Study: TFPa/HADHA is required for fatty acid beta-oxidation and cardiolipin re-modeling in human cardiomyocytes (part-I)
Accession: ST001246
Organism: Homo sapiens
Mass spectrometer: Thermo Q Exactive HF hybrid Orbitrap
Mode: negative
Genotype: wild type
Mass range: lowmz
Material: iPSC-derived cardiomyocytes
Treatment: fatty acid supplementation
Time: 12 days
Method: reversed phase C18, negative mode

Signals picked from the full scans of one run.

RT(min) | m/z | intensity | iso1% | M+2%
6.50 | 139.006 | 4.1e5 | - | -
6.50 | 425.428 | 3.8e5 | - | -
6.50 | 626.574 | 1.9e5 | - | -
6.50 | 345.138 | 1.9e5 | - | -
6.50 | 878.591 | 1.8e5 | 48 | -
6.50 | 649.590 | 1.4e5 | - | -
6.50 | 420.323 | 1.4e5 | - | -
6.50 | 269.212 | 1.3e5 | - | -
6.50 | 864.575 | 1.3e5 | - | -
6.50 | 255.073 | 1.2e5 | - | -
6.50 | 155.070 | 1.2e5 | - | -
6.51 | 635.574 | 2.3e5 | 60 | -
6.51 | 612.558 | 1.7e5 | 57 | -
6.51 | 212.052 | 1.6e5 | - | -
6.51 | 212.100 | 1.5e5 | - | -
6.52 | 704.560 | 8.2e5 | - | -
6.52 | 804.592 | 4.1e5 | 42 | -
6.52 | 822.603 | 1.3e5 | 30 | -
6.52 | 706.566 | 1.2e5 | - | -
6.52 | 379.269 | 1.2e5 | - | -
6.53 | 860.686 | 1.7e5 | - | -
6.53 | 621.558 | 1.6e5 | - | -
6.54 | 940.683 | 2.9e5 | - | -
6.54 | 294.179 | 1.4e5 | - | -
6.54 | 847.645 | 3.6e5 | - | -
6.54 | 874.708 | 3.2e5 | - | -
6.54 | 925.664 | 1.3e5 | - | -
6.55 | 705.563 | 4.1e5 | - | -
6.55 | 953.696 | 2.9e5 | 59 | -
6.55 | 286.112 | 1.9e5 | - | -
6.55 | 211.227 | 1.7e5 | - | -
6.55 | 166.032 | 1.5e5 | - | -
6.55 | 215.896 | 1.3e5 | - | -
6.56 | 211.226 | 1.9e5 | - | -
6.56 | 416.284 | 1.5e5 | - | -
6.56 | 605.447 | 1.3e5 | - | -
6.56 | 208.353 | 1.2e5 | - | -
6.57 | 659.526 | 7.9e5 | 42 | -
6.57 | 797.654 | 5.0e5 | 43 | 17
6.57 | 645.510 | 4.8e5 | 50 | 9
6.57 | 165.040 | 3.7e5 | - | -
6.57 | 577.415 | 1.8e5 | - | -
6.57 | 239.059 | 8.9e5 | - | -
6.57 | 703.553 | 6.1e5 | - | -
6.57 | 331.268 | 4.9e5 | 19 | -
6.57 | 689.537 | 4.7e5 | 43 | 17
6.57 | 313.078 | 4.2e5 | 22 | -
6.57 | 939.680 | 3.7e5 | - | -
6.57 | 303.233 | 1.5e5 | - | -
6.57 | 369.159 | 1.3e5 | - | -
6.57 | 563.399 | 1.2e5 | - | -
6.57 | 256.083 | 1.2e5 | - | -
6.57 | 240.059 | 1.2e5 | - | -
6.58 | 223.028 | 2.9e5 | - | -
6.58 | 273.979 | 1.4e5 | - | -
6.59 | 212.017 | 7.9e5 | - | -
6.59 | 771.635 | 2.8e5 | 49 | -
6.59 | 142.019 | 2.8e5 | - | -
6.60 | 127.000 | 1.1e6 | - | -
6.60 | 685.542 | 9.4e5 | 50 | -
6.60 | 671.526 | 6.8e5 | 50 | 7
6.60 | 848.648 | 4.7e5 | 66 | 35
6.60 | 821.633 | 4.2e5 | 45 | 38
6.60 | 298.130 | 2.9e5 | - | -
6.60 | 770.627 | 2.8e5 | - | -
6.60 | 875.663 | 2.7e5 | - | -
6.60 | 927.680 | 2.2e5 | 21 | -
6.60 | 639.596 | 2.2e5 | - | -
6.60 | 619.462 | 1.6e5 | - | -
6.60 | 129.055 | 1.2e5 | - | -
6.61 | 913.664 | 2.7e5 | 64 | -
6.62 | 624.577 | 9.8e5 | 24 | -
6.62 | 640.564 | 8.6e5 | - | -
6.62 | 613.545 | 6.5e5 | 40 | -
6.62 | 769.624 | 5.0e5 | - | -
6.62 | 860.640 | 2.6e5 | 50 | -
6.62 | 577.568 | 2.4e5 | - | -
6.62 | 132.369 | 1.5e5 | - | -
6.62 | 132.617 | 1.3e5 | - | -
6.62 | 834.625 | 1.2e5 | - | -
6.63 | 132.056 | 3.8e5 | - | -
6.63 | 715.553 | 3.4e5 | 49 | -
6.63 | 132.366 | 3.1e5 | - | -
6.63 | 565.440 | 3.1e5 | 30 | -
6.63 | 215.899 | 1.4e5 | - | -
6.63 | 117.045 | 1.3e5 | - | -
6.63 | 417.322 | 1.2e5 | - | -
6.65 | 874.657 | 5.0e5 | - | -
6.65 | 128.034 | 1.2e5 | - | -
6.65 | 744.617 | 1.2e5 | - | -
6.65 | 882.661 | 1.3e5 | - | -
6.66 | 716.597 | 3.4e5 | - | -
6.66 | 139.006 | 3.1e5 | - | -
6.66 | 717.602 | 2.7e5 | 63 | -
6.66 | 822.604 | 2.3e5 | 47 | -
6.66 | 726.627 | 2.1e5 | 30 | -
6.66 | 740.642 | 2.0e5 | 52 | -
6.66 | 481.331 | 1.4e5 | 33 | -
6.66 | 508.350 | 1.3e5 | - | -
6.66 | 714.626 | 1.3e5 | 39 | -
6.66 | 339.233 | 1.2e5 | - | -
6.67 | 743.614 | 2.3e5 | - | -
6.67 | 159.066 | 2.0e5 | - | -
6.67 | 178.061 | 1.9e5 | - | -
6.67 | 243.953 | 1.9e5 | - | -
6.67 | 434.339 | 1.7e5 | - | -
6.67 | 690.581 | 1.7e5 | 56 | 55
6.67 | 840.607 | 1.6e5 | 70 | -
6.67 | 136.051 | 1.2e5 | - | -
6.68 | 127.000 | 1.2e6 | - | -
6.68 | 211.230 | 1.3e5 | - | -
6.68 | 133.040 | 1.2e5 | - | -
6.69 | 212.928 | 3.3e5 | - | -
6.69 | 212.923 | 3.1e5 | - | -
6.70 | 613.506 | 6.4e5 | 36 | 10
6.70 | 134.035 | 2.2e5 | - | -
6.70 | 116.971 | 1.3e5 | - | -
6.70 | 368.247 | 3.3e5 | - | -
6.70 | 603.477 | 3.2e5 | 43 | 39
6.70 | 105.045 | 1.3e5 | - | -
6.71 | 739.557 | 2.5e5 | 33 | -
6.71 | 171.067 | 1.5e5 | - | -
6.71 | 212.100 | 1.4e5 | - | -
6.73 | 577.568 | 2.7e5 | 49 | -
6.74 | 738.555 | 8.0e5 | - | -
6.74 | 212.097 | 1.3e5 | - | -
6.74 | 746.572 | 1.2e5 | - | -
6.74 | 116.927 | 9.3e5 | - | -
6.75 | 773.591 | 6.5e5 | - | -
6.75 | 629.493 | 5.7e5 | 41 | 37
6.75 | 119.946 | 2.5e5 | - | -
6.75 | 119.024 | 2.5e5 | - | -
6.75 | 212.926 | 1.8e5 | - | -
6.75 | 840.575 | 1.4e5 | - | -
6.76 | 679.508 | 9.3e5 | 44 | 38
6.76 | 139.006 | 3.8e5 | - | -
6.76 | 212.052 | 1.5e5 | - | -
6.76 | 303.233 | 1.4e5 | - | -
6.76 | 854.591 | 1.4e5 | 34 | -
6.77 | 859.692 | 1.7e5 | - | -
6.77 | 285.223 | 1.2e5 | - | -
6.77 | 116.927 | 8.5e5 | - | -
6.77 | 134.894 | 2.6e5 | - | -
6.77 | 212.056 | 2.4e5 | - | -
6.77 | 706.527 | 2.4e5 | 56 | -
6.77 | 116.920 | 2.4e5 | - | -
6.77 | 507.375 | 2.1e5 | - | -
6.78 | 596.563 | 5.0e5 | 45 | -
6.78 | 610.579 | 3.9e5 | 49 | -
6.78 | 873.709 | 2.5e5 | 70 | -
6.78 | 774.594 | 1.7e5 | - | -
6.78 | 729.569 | 1.6e5 | - | -
6.78 | 133.040 | 1.3e5 | - | -
6.79 | 255.073 | 1.2e5 | - | -
6.80 | 212.134 | 5.9e5 | - | -
6.81 | 215.897 | 1.4e5 | - | -
6.81 | 844.645 | 8.4e5 | 73 | 52
6.81 | 848.580 | 1.8e5 | - | -
6.81 | 279.233 | 1.7e5 | - | -
6.81 | 838.554 | 1.4e5 | 63 | -
6.81 | 121.028 | 1.4e5 | - | -
6.82 | 665.537 | 8.6e5 | 41 | 14
6.82 | 868.690 | 7.3e5 | 50 | 19
6.82 | 871.661 | 3.8e5 | 44 | -
6.82 | 798.603 | 3.8e5 | 50 | -
6.82 | 806.608 | 3.6e5 | 63 | 13
6.82 | 854.674 | 3.3e5 | 48 | -
6.82 | 862.596 | 3.1e5 | 64 | -
6.82 | 968.652 | 1.7e5 | 68 | -
6.82 | 778.567 | 1.6e5 | - | -
6.82 | 272.096 | 1.5e5 | - | -
6.82 | 379.269 | 1.3e5 | - | -
6.82 | 208.354 | 1.2e5 | - | -
6.82 | 294.179 | 1.2e5 | - | -
6.83 | 405.304 | 1.3e5 | - | -
6.84 | 212.127 | 4.4e5 | - | -
6.84 | 158.938 | 1.5e5 | - | -
6.84 | 101.933 | 9.1e5 | - | -
6.84 | 130.040 | 4.0e5 | - | -
6.84 | 139.006 | 3.9e5 | - | -
6.84 | 664.589 | 3.7e5 | 38 | -
6.84 | 592.568 | 1.9e5 | - | -
6.84 | 942.636 | 1.7e5 | 81 | -
6.84 | 144.019 | 1.3e5 | - | -
6.85 | 752.552 | 8.5e5 | 62 | 20
6.85 | 818.630 | 6.8e5 | 65 | 38
6.85 | 842.674 | 6.4e5 | 47 | 11
6.85 | 822.603 | 3.1e5 | 48 | -
6.85 | 828.659 | 2.6e5 | 64 | -
6.85 | 518.495 | 1.2e5 | - | -
6.87 | 622.579 | 9.5e5 | 44 | -
6.87 | 636.594 | 9.0e5 | 45 | 13
6.87 | 612.550 | 2.9e5 | 43 | 38
6.87 | 736.557 | 1.2e5 | 34 | -
6.88 | 142.040 | 2.2e5 | - | -
6.89 | 211.226 | 1.3e5 | - | -
6.90 | 112.984 | 4.4e5 | - | -
6.92 | 678.605 | 6.7e5 | 55 | 11
6.92 | 654.560 | 6.4e5 | - | -
6.92 | 664.590 | 5.6e5 | 62 | -
6.92 | 527.447 | 5.2e5 | 43 | -
6.92 | 782.608 | 4.5e5 | 50 | 10
6.92 | 859.693 | 3.5e5 | 49 | 13
6.92 | 644.598 | 3.5e5 | 54 | -
6.92 | 778.567 | 3.1e5 | 67 | -
6.92 | 705.569 | 2.5e5 | 49 | -
6.92 | 845.678 | 2.0e5 | 50 | -
6.92 | 122.035 | 2.0e5 | - | -
6.92 | 146.035 | 1.2e5 | - | -
6.93 | 212.133 | 7.6e5 | - | -
6.93 | 215.898 | 1.5e5 | - | -
6.96 | 212.015 | 6.0e5 | - | -
6.96 | 212.927 | 2.5e5 | - | -
6.96 | 211.229 | 2.4e5 | - | -
6.96 | 220.020 | 1.7e5 | - | -
6.97 | 116.928 | 1.0e6 | - | -
6.97 | 119.946 | 3.1e5 | - | -
6.98 | 159.975 | 1.1e6 | 10 | -
6.98 | 101.932 | 7.8e5 | - | -
6.98 | 114.935 | 2.4e5 | - | -
6.98 | 806.609 | 1.3e5 | - | -
6.99 | 243.953 | 2.7e5 | - | -
6.99 | 370.244 | 1.2e5 | - | -
6.99 | 116.971 | 2.4e5 | - | -
6.99 | 121.943 | 1.4e5 | - | -
7.00 | 116.927 | 1.2e6 | - | -
7.00 | 146.965 | 1.0e6 | - | -
7.00 | 394.263 | 6.0e5 | - | -
7.00 | 102.931 | 2.6e5 | - | -
7.00 | 215.897 | 1.3e5 | - | -
7.01 | 212.056 | 2.2e5 | - | -
7.01 | 212.021 | 6.2e5 | - | -
7.01 | 143.990 | 1.3e5 | - | -
7.03 | 1194.810 | 1.2e5 | 66 | -
7.04 | 673.542 | 2.3e5 | 49 | -
7.04 | 134.894 | 1.3e5 | - | -
7.04 | 303.233 | 1.2e5 | - | -
7.05 | 687.558 | 4.4e5 | 50 | -
7.05 | 709.520 | 3.2e5 | 57 | -
7.05 | 730.577 | 2.7e5 | - | -
7.05 | 239.059 | 2.5e5 | - | -
7.05 | 691.553 | 2.4e5 | 51 | -
7.05 | 313.078 | 2.4e5 | - | -
7.05 | 165.040 | 2.1e5 | - | -
7.05 | 276.992 | 1.6e5 | - | -
7.05 | 159.648 | 1.4e5 | - | -
7.06 | 749.573 | 4.5e5 | 51 | -
7.06 | 162.901 | 3.7e5 | - | -
7.06 | 159.397 | 3.5e5 | - | -
7.06 | 593.590 | 3.1e5 | - | -
7.06 | 676.599 | 2.9e5 | 66 | -
7.06 | 162.905 | 2.0e5 | - | -
7.06 | 159.401 | 1.9e5 | - | -
7.06 | 163.152 | 1.5e5 | - | -
7.06 | 692.595 | 1.3e5 | - | -
7.06 | 675.616 | 1.3e5 | - | -
7.07 | 212.018 | 7.9e5 | - | -
7.07 | 705.570 | 5.0e5 | 42 | -
7.07 | 112.984 | 4.9e5 | - | -
7.07 | 212.135 | 3.9e5 | - | -
7.07 | 838.596 | 1.3e5 | - | -
7.07 | 683.595 | 1.3e5 | - | -
7.08 | 304.243 | 1.5e5 | - | -
7.08 | 156.890 | 1.2e5 | - | -
7.09 | 118.040 | 4.5e5 | - | -
7.10 | 111.019 | 1.4e5 | - | -
7.10 | 215.899 | 1.4e5 | - | -
7.10 | 814.551 | 1.2e5 | - | -
7.10 | 724.647 | 4.1e5 | 61 | -
7.10 | 710.632 | 2.6e5 | 36 | -
7.12 | 212.130 | 7.7e5 | - | -
7.12 | 700.603 | 4.1e5 | 66 | -
7.12 | 731.582 | 1.7e5 | - | -
7.13 | 824.612 | 2.8e5 | 49 | -
7.13 | 208.354 | 1.3e5 | - | -
7.13 | 832.624 | 1.3e5 | - | -
7.14 | 119.946 | 3.0e5 | - | -
7.14 | 727.622 | 2.9e5 | 43 | -
7.14 | 158.938 | 2.3e5 | - | -
7.14 | 702.602 | 1.8e5 | - | -
7.15 | 116.927 | 1.1e6 | - | -
7.15 | 782.608 | 4.3e5 | 48 | -
7.15 | 674.587 | 1.5e5 | - | -
7.15 | 160.979 | 1.4e5 | - | -
7.16 | 146.965 | 8.9e5 | - | -
7.16 | 212.021 | 6.1e5 | - | -
7.16 | 212.134 | 5.9e5 | 12 | -
7.16 | 311.169 | 1.7e5 | - | -
7.16 | 291.008 | 1.4e5 | - | -
7.16 | 395.266 | 1.3e5 | - | -
7.16 | 243.953 | 2.7e5 | - | -
7.16 | 481.331 | 2.0e5 | - | -
7.16 | 117.927 | 1.7e5 | - | -
7.16 | 508.350 | 1.3e5 | - | -
7.17 | 899.724 | 1.8e5 | 49 | -
7.19 | 171.067 | 1.2e5 | - | -
7.19 | 212.052 | 1.3e5 | - | -
7.19 | 611.526 | 1.2e5 | - | -
7.20 | 226.090 | 1.2e5 | - | -
7.20 | 359.154 | 1.2e5 | - | -
7.21 | 211.226 | 1.6e5 | - | -
7.21 | 136.051 | 1.2e5 | - | -
7.21 | 450.315 | 2.6e5 | - | -
7.21 | 171.102 | 1.3e5 | - | -
7.22 | 687.558 | 3.5e5 | 58 | -
7.22 | 673.542 | 2.4e5 | - | -
7.22 | 272.096 | 1.4e5 | - | -
7.22 | 931.667 | 1.3e5 | - | -
7.23 | 849.664 | 4.8e5 | 65 | 48
7.23 | 941.695 | 4.4e5 | - | -
7.23 | 731.584 | 2.8e5 | 55 | -
7.23 | 955.711 | 2.6e5 | - | -
7.23 | 799.669 | 2.5e5 | 52 | -
7.23 | 876.678 | 2.2e5 | 60 | -
7.23 | 298.130 | 1.6e5 | - | -
7.23 | 927.681 | 1.5e5 | - | -
7.23 | 345.138 | 1.4e5 | - | -
7.23 | 215.897 | 1.4e5 | - | -
7.23 | 493.361 | 1.2e5 | - | -
7.24 | 691.554 | 2.0e5 | 40 | -
7.25 | 212.134 | 6.4e5 | - | -
7.25 | 120.056 | 4.1e5 | - | -
7.25 | 331.268 | 4.0e5 | 20 | -
7.25 | 717.569 | 2.0e5 | - | -
7.25 | 497.458 | 1.9e5 | - | -
7.25 | 273.979 | 1.3e5 | - | -
7.25 | 115.075 | 1.3e5 | - | -
7.26 | 212.128 | 4.2e5 | - | -
7.26 | 705.570 | 2.6e5 | 53 | -
7.26 | 942.698 | 2.6e5 | 27 | -
7.26 | 956.714 | 1.6e5 | - | -
7.26 | 507.375 | 1.5e5 | - | -
7.26 | 420.323 | 1.4e5 | - | -
7.26 | 637.542 | 1.2e5 | - | -
7.28 | 212.097 | 1.4e5 | - | -
7.30 | 146.965 | 1.2e6 | - | -
7.31 | 394.263 | 6.4e5 | - | -
7.31 | 369.241 | 5.5e5 | - | -
7.31 | 481.331 | 1.8e5 | 22 | -
7.31 | 508.350 | 1.5e5 | - | -
7.31 | 329.191 | 1.3e5 | - | -
7.31 | 771.640 | 1.3e5 | - | -
7.31 | 101.932 | 8.9e5 | - | -
7.31 | 139.006 | 3.5e5 | - | -
7.31 | 808.624 | 2.6e5 | 49 | -
7.33 | 212.056 | 2.4e5 | - | -
7.33 | 112.984 | 5.5e5 | - | -
7.34 | 212.019 | 7.3e5 | - | -
7.35 | 116.927 | 1.2e6 | - | -
7.35 | 655.553 | 9.9e5 | 43 | 9
7.35 | 212.016 | 6.8e5 | - | -
7.35 | 243.953 | 3.4e5 | - | -
7.35 | 641.537 | 2.9e5 | 49 | -
7.35 | 631.508 | 1.8e5 | 45 | -
7.35 | 160.979 | 1.4e5 | - | -
7.36 | 116.927 | 1.1e6 | - | -
7.36 | 370.244 | 1.4e5 | - | -
7.38 | 145.051 | 1.6e5 | - | -
7.39 | 220.020 | 2.3e5 | - | -
7.39 | 133.040 | 1.2e5 | - | -
7.39 | 112.984 | 5.6e5 | - | -
7.39 | 215.898 | 1.4e5 | - | -
7.40 | 208.351 | 1.4e5 | - | -
7.40 | 668.596 | 1.3e5 | 47 | -
7.41 | 212.021 | 6.4e5 | 11 | -
7.41 | 657.524 | 1.9e5 | 45 | -
7.42 | 681.568 | 1.1e6 | 36 | 6
7.42 | 667.553 | 5.4e5 | 43 | -
7.42 | 665.621 | 2.2e5 | 39 | -
7.42 | 765.583 | 1.5e5 | 68 | -
7.42 | 641.576 | 1.2e5 | 33 | -
7.42 | 651.605 | 2.2e5 | 47 | -
7.42 | 707.585 | 2.1e5 | - | -
7.42 | 311.169 | 1.6e5 | - | -
7.42 | 826.635 | 1.4e5 | 58 | -
7.43 | 144.056 | 2.9e5 | - | -
7.44 | 624.594 | 1.3e5 | - | -
7.45 | 686.596 | 2.7e5 | - | -
7.45 | 800.619 | 2.3e5 | 47 | -
7.45 | 638.611 | 1.4e5 | 28 | -
7.45 | 693.568 | 1.2e5 | 39 | -
7.46 | 731.632 | 1.5e5 | 67 | -
7.47 | 804.604 | 1.9e5 | - | -
7.47 | 764.551 | 1.3e5 | 56 | -
7.47 | 211.230 | 1.2e5 | - | -
7.48 | 646.614 | 1.1e6 | 44 | 10
7.48 | 211.227 | 2.1e5 | - | -
7.48 | 212.927 | 2.1e5 | - | -
7.48 | 223.020 | 1.7e5 | - | -
7.48 | 135.035 | 1.7e5 | 16 | -
7.48 | 176.659 | 1.3e5 | - | -
7.48 | 788.639 | 1.2e5 | - | -
7.49 | 856.689 | 2.8e5 | 59 | -
7.49 | 870.705 | 5.0e5 | 54 | 20
7.49 | 846.661 | 2.2e5 | 81 | -
7.50 | 132.019 | 5.1e5 | - | -
7.50 | 691.645 | 4.8e5 | - | -
7.50 | 620.599 | 4.5e5 | 46 | -
7.50 | 239.059 | 2.5e5 | - | -
7.50 | 165.040 | 2.3e5 | - | -
